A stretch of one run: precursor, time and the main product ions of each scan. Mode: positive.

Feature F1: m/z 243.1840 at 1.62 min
S, over 50% at m/z 102.091.
M, 15 to 50% at m/z 81.071, 84.080, 123.117, 230.929.
W, up to 15% at m/z 95.086, 124.121, 128.106, 184.169, 193.952, 203.919, 216.928, 221.927, 234.950, 239.936.

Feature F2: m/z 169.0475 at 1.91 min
S, over 50% at m/z 84.959.
M, 15 to 50% at m/z 102.971.
W, up to 15% at m/z 78.997, 97.009, 120.983, 138.991, 142.984.

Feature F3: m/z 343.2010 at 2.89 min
S, over 50% at m/z 145.049, 202.108.
M, 15 to 50% at m/z 123.116.
W, up to 15% at m/z 99.045, 101.025, 102.091, 146.052, 203.109, 228.125, 290.907, 324.216, 331.215.

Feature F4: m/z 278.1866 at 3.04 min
S, over 50% at m/z 234.952.
M, 15 to 50% at m/z 252.963.
W, up to 15% at m/z 123.119, 134.942, 145.047, 170.963, 183.912, 188.972, 193.946, 198.930, 202.111, 212.923, 213.926, 216.941, 235.951, 236.949, 237.951, 248.939, 249.944, 253.958, 254.964, 258.169, 266.952.

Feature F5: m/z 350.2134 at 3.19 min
S, over 50% at m/z 202.112.
M, 15 to 50% at m/z 123.118, 145.052, 159.068, 216.127.
W, up to 15% at m/z 81.072, 84.083, 95.086, 99.045, 101.026, 102.094, 115.040, 143.096, 146.055, 203.112, 228.127, 243.150, 247.934, 265.945, 290.903, 299.905, 320.895, 324.227.

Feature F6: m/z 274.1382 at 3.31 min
S, over 50% at m/z 234.951.
M, 15 to 50% at m/z 216.941, 252.962.
W, up to 15% at m/z 84.960, 99.986, 110.072, 120.080, 152.953, 162.100, 186.931, 188.975, 198.929, 212.931, 230.930, 232.927, 235.948, 236.953, 248.941.

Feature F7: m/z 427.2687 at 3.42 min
S, over 50% at m/z 216.124.
M, 15 to 50% at m/z 115.040, 123.116, 159.066.
W, up to 15% at m/z 81.070, 84.081, 99.043, 102.091, 124.119, 143.095, 176.092, 184.136, 202.109, 203.110, 217.126, 242.141, 245.153, 284.692, 321.897, 329.887, 338.897, 341.872, 368.873, 386.861.

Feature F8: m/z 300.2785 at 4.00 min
S, over 50% at m/z 140.144, 209.152, 235.166.
M, 15 to 50% at m/z 230.930, 248.943, 261.183, 263.733, 266.951, 275.200.
W, up to 15% at m/z 81.069, 84.082, 101.023, 102.092, 123.116, 141.145, 145.049, 171.124, 179.105, 194.910, 210.152, 212.920, 259.166, 260.917, 262.182, 264.238, 267.954, 270.920, 276.197.

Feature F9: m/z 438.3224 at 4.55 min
S, over 50% at m/z 298.203, 338.234, 438.320.
M, 15 to 50% at m/z 339.237.
W, up to 15% at m/z 195.139, 299.206, 338.181, 368.888, 378.867.

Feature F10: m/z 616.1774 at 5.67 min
S, over 50% at m/z 616.178.
M, 15 to 50% at m/z 557.164.
W, up to 15% at m/z 498.152, 543.147, 555.169, 556.170, 558.168, 559.169, 614.182.

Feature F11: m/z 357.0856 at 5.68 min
S, over 50% at m/z 97.968, 115.977, 329.062, 337.072.
M, 15 to 50% at m/z 133.988, 262.914, 299.909, 325.076, 330.065, 346.079.

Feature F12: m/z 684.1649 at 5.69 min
S, over 50% at m/z 521.140, 656.171.
M, 15 to 50% at m/z 522.144, 594.169, 595.173, 657.172.
W, up to 15% at m/z 437.196, 498.154, 519.151, 521.074, 523.142, 535.159, 539.143, 540.153, 550.180, 551.180, 579.144, 580.144, 592.175, 596.176, 612.181, 613.180, 616.180, 638.156, 639.166, 654.177, 655.176, 658.172.

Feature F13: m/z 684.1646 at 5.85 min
S, over 50% at m/z 656.168.
M, 15 to 50% at m/z 521.140, 522.141, 594.170, 595.171, 657.174.
W, up to 15% at m/z 437.194, 438.204, 498.152, 499.154, 500.159, 519.147, 523.149, 539.152, 550.175, 579.146, 592.177, 593.158, 596.165, 612.185, 613.175, 638.163, 654.175, 658.179, 659.157, 680.469, 681.452, 682.466.

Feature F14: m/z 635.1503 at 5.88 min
S, over 50% at m/z 616.177.
M, 15 to 50% at m/z 617.182, 633.184.
W, up to 15% at m/z 497.953, 557.169, 573.148, 614.177, 615.180, 618.176, 632.165, 635.153.

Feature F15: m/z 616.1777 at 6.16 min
S, over 50% at m/z 616.177.
M, 15 to 50% at m/z 557.164.
W, up to 15% at m/z 255.234, 393.968, 413.986, 448.204, 466.214, 498.149, 533.450, 534.461, 540.008, 543.146, 544.153, 555.168, 556.172, 557.085, 558.016, 558.166, 559.165, 560.172, 572.153, 573.154, 614.178.

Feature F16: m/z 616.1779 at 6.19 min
S, over 50% at m/z 616.177.
M, 15 to 50% at m/z 557.163.
W, up to 15% at m/z 184.074, 255.234, 393.970, 413.980, 448.202, 449.203, 466.211, 475.989, 477.993, 498.147, 533.448, 540.010, 543.151, 555.165, 556.166, 557.088, 558.015, 558.168, 559.173, 572.151, 573.158, 614.179.

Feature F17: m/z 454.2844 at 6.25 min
S, over 50% at m/z 255.232.
M, 15 to 50% at m/z 256.235, 313.274.
W, up to 15% at m/z 85.104, 109.101, 123.117, 212.070, 239.233, 244.086, 257.247, 258.252, 282.280, 311.258, 313.223, 314.275, 368.873, 370.878, 387.152, 405.160, 406.160, 423.172, 424.176, 451.218, 454.284.

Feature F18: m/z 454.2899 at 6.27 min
S, over 50% at m/z 255.232.
M, 15 to 50% at m/z 256.236, 313.274.
W, up to 15% at m/z 83.086, 85.100, 109.097, 164.129, 244.086, 257.249, 282.278, 311.257, 314.279, 352.868, 368.878, 370.880, 372.883, 405.158, 423.173.

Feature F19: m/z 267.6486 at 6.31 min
S, over 50% at m/z 125.000, 154.942, 184.074.
M, 15 to 50% at m/z 104.107, 118.921, 131.002, 136.931, 172.955, 180.958, 190.964, 198.967, 216.979, 239.938, 240.101.
W, up to 15% at m/z 86.097, 112.991, 130.023, 133.067, 139.031, 158.051, 162.946, 166.063, 176.058, 181.025, 194.072, 217.989, 228.977, 230.929.

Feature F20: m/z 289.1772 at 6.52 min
S, over 50% at m/z 184.074.
M, 15 to 50% at m/z 104.107, 112.991, 131.002, 154.942, 198.969, 216.980, 228.980.
W, up to 15% at m/z 81.070, 86.098, 118.919, 124.999, 136.932, 139.029, 149.013, 158.042, 162.945, 167.024, 167.043, 172.952, 180.956, 185.079, 190.962, 192.956, 199.979, 210.969, 217.989, 258.044.

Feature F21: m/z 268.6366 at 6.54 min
S, over 50% at m/z 104.108, 184.074.
M, 15 to 50% at m/z 125.000, 136.932, 139.032, 154.942, 172.953, 180.956, 190.962, 198.968, 216.979, 228.978.
W, up to 15% at m/z 86.094, 112.991, 118.920, 130.999, 149.012, 162.948, 192.956, 210.971, 226.938, 230.931.

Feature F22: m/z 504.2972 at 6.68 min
S, over 50% at m/z 283.264.
M, 15 to 50% at m/z 284.267, 504.298.
W, up to 15% at m/z 102.092, 283.185, 285.270, 340.319, 380.314, 443.253, 445.271, 459.253.

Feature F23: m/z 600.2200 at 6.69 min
S, over 50% at m/z 283.264.
M, 15 to 50% at m/z 284.267, 331.215, 476.235, 494.249, 504.297, 600.220.
W, up to 15% at m/z 102.092, 184.073, 285.276, 295.197, 313.206, 340.319, 396.280, 397.290, 414.300, 477.244, 478.243, 495.252, 496.226, 505.303, 512.252, 520.273, 597.261, 598.393.

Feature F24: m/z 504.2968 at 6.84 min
S, over 50% at m/z 283.264.
M, 15 to 50% at m/z 284.267, 504.298.
W, up to 15% at m/z 102.091, 142.085, 146.973, 222.041, 285.271, 380.316, 381.321, 402.357.

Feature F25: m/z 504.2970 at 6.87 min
S, over 50% at m/z 283.264.
M, 15 to 50% at m/z 284.266, 504.297.
W, up to 15% at m/z 102.091, 142.083, 206.069, 222.040, 285.269, 331.217, 380.314, 381.317.

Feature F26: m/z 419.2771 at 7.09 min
S, over 50% at m/z 297.280, 419.277.
M, 15 to 50% at m/z 298.284.
W, up to 15% at m/z 95.086, 293.136, 297.195, 299.284, 416.377, 417.376.

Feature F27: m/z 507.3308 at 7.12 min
S, over 50% at m/z 507.329.
M, 15 to 50% at m/z 309.279.
W, up to 15% at m/z 155.068, 184.076, 244.085, 297.276, 309.235, 310.283, 311.294, 312.298, 367.323, 381.187, 424.341, 428.382, 461.269, 504.293, 504.434, 505.436.

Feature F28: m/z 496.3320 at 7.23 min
S, over 50% at m/z 283.264.
M, 15 to 50% at m/z 284.267, 297.280.
W, up to 15% at m/z 184.073, 212.062, 230.070, 258.104, 298.284, 329.876, 390.354, 416.380, 435.316, 496.338.

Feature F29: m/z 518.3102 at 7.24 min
S, over 50% at m/z 283.266, 297.278, 467.208, 518.317.
M, 15 to 50% at m/z 116.106, 210.967, 228.979, 298.279, 436.345, 449.199, 450.197, 468.212.
W, up to 15% at m/z 102.089, 184.079, 285.276, 485.227.

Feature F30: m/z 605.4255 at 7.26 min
S, over 50% at m/z 605.423.
W, up to 15% at m/z 184.072, 311.294.

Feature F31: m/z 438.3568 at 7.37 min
S, over 50% at m/z 132.101, 438.358.
M, 15 to 50% at m/z 313.274.
W, up to 15% at m/z 98.984, 127.015, 155.012.

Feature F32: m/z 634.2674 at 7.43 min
S, over 50% at m/z 311.295.
M, 15 to 50% at m/z 312.298, 368.352, 510.284, 634.267.
W, up to 15% at m/z 142.938, 184.072, 204.030, 313.303, 369.360, 493.389, 507.263, 510.190, 511.286, 512.288, 534.334.

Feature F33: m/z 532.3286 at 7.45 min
S, over 50% at m/z 311.295.
M, 15 to 50% at m/z 312.299, 532.330.
W, up to 15% at m/z 102.089, 142.085, 331.218, 408.345, 467.202.

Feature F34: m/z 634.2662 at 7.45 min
S, over 50% at m/z 311.295.
M, 15 to 50% at m/z 312.299, 368.352, 510.284, 634.267.
W, up to 15% at m/z 142.940, 184.072, 204.031, 206.029, 308.007, 313.306, 369.356, 510.193, 511.287, 512.289.

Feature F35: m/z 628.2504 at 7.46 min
S, over 50% at m/z 311.295.
M, 15 to 50% at m/z 312.298, 359.248, 504.271, 522.276, 532.330.
W, up to 15% at m/z 341.236, 424.308, 505.268, 523.283, 533.328, 548.301, 625.041, 628.250.

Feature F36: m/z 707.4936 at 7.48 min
S, over 50% at m/z 707.493.
M, 15 to 50% at m/z 184.074.
W, up to 15% at m/z 311.293, 312.299, 368.353, 369.357, 504.269, 522.281, 628.246, 646.261.

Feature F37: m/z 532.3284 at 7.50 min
S, over 50% at m/z 311.295.
M, 15 to 50% at m/z 312.298, 532.329.
W, up to 15% at m/z 102.091, 142.084, 146.971, 222.041, 313.301, 408.345, 409.349.

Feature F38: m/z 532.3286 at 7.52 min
S, over 50% at m/z 311.295.
M, 15 to 50% at m/z 312.299, 532.329.
W, up to 15% at m/z 102.091, 142.083, 146.973, 188.060, 206.071, 222.040, 313.301, 408.345, 409.350.

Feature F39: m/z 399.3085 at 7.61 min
S, over 50% at m/z 399.309.
M, 15 to 50% at m/z 311.297.
W, up to 15% at m/z 175.016, 231.080, 283.261, 293.184, 297.278, 301.206, 311.193, 312.292, 329.199, 337.210, 347.214.

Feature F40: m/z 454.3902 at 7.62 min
S, over 50% at m/z 454.392.
M, 15 to 50% at m/z 85.028, 317.207.
W, up to 15% at m/z 97.103, 144.100, 293.284, 311.224, 311.295, 337.209, 395.314.

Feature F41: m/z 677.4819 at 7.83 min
S, over 50% at m/z 677.482.
M, 15 to 50% at m/z 184.074.
W, up to 15% at m/z 86.096, 185.076.

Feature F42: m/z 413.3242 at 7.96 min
S, over 50% at m/z 311.295, 413.324.
M, 15 to 50% at m/z 312.300.
W, up to 15% at m/z 313.205, 313.302, 331.217, 367.195.

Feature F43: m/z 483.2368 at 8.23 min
S, over 50% at m/z 142.940, 483.235.
W, up to 15% at m/z 345.239, 480.555, 481.557.

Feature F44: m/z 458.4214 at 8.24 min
S, over 50% at m/z 339.326.
M, 15 to 50% at m/z 340.330, 458.423.
W, up to 15% at m/z 85.029, 341.335, 456.406.

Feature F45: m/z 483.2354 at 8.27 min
S, over 50% at m/z 142.939, 483.235.
W, up to 15% at m/z 345.239, 414.297, 480.546.

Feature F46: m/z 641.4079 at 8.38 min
S, over 50% at m/z 641.409.
M, 15 to 50% at m/z 639.391.
W, up to 15% at m/z 301.213, 505.271, 638.386.

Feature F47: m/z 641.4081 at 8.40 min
S, over 50% at m/z 641.409.
M, 15 to 50% at m/z 639.394.
W, up to 15% at m/z 283.265, 301.212, 382.271, 505.281, 556.349, 638.370.

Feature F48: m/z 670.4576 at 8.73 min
S, over 50% at m/z 670.460.
W, up to 15% at m/z 669.431, 670.312.

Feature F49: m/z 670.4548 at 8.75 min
S, over 50% at m/z 670.458.
W, up to 15% at m/z 669.447, 669.969.

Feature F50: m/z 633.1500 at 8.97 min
S, over 50% at m/z 633.149.
M, 15 to 50% at m/z 226.952, 630.085, 630.756.
W, up to 15% at m/z 223.064, 225.063, 287.013, 355.069, 357.068, 358.067, 427.310, 598.403, 630.366, 630.411, 631.087.

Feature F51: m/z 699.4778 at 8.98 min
S, over 50% at m/z 699.475.
M, 15 to 50% at m/z 184.074.
W, up to 15% at m/z 226.952, 311.296, 312.305, 339.292, 664.941.

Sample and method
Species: Mus musculus
MS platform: impact
Preparation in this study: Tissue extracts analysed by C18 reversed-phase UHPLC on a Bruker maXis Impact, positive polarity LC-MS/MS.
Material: vagina
Method: C18 RP-UHPLC positive maXis Impact
